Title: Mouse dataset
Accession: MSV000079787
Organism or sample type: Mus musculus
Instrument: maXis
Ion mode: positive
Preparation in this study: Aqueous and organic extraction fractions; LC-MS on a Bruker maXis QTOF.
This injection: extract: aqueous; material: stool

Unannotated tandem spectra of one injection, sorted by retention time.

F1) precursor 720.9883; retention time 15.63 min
strong (>30%): 706.7164 717.7347 717.9833 720.9970
medium (5-30%): 160.9794 493.6804 684.7062 717.2420 717.4875 718.2444

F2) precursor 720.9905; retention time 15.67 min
strong (>30%): 438.2907 447.3010 718.2435 718.4665 720.9932
medium (5-30%): 503.3219 612.5208 717.7360 717.9922 718.9158

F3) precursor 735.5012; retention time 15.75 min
strong (>30%): 732.2286 735.4929
medium (5-30%): 691.9638 695.5021 720.4620 721.2742 731.9971 732.5010 732.7365 732.9972

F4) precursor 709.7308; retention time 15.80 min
strong (>30%): 709.7292
medium (5-30%): 380.2457 397.2673 436.9474 583.3892 666.7031 706.7286 706.9894 707.4783 707.7350

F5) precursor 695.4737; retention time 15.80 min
strong (>30%): 695.4682
medium (5-30%): 176.0349 325.8894 482.3022 496.3357 525.3704 631.8266 669.9650 681.4500 681.7149

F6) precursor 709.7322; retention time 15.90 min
strong (>30%): 709.7311
medium (5-30%): 377.7154 424.7729 496.3267 565.3948 642.4105 655.8323 673.4410 705.6950 706.7877

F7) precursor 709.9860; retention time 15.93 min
strong (>30%): 706.7302 709.9838
medium (5-30%): 117.0913 380.2496 435.2932 467.8224 512.6638 584.8970 706.8403 706.9635

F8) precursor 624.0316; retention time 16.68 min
strong (>30%): 622.0291
medium (5-30%): 477.9871 540.0047 558.0154
weak (<5%): 393.9710 475.9941

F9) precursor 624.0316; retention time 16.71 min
strong (>30%): 622.0285
medium (5-30%): 477.9884 540.0044
weak (<5%): 475.9924 558.0164
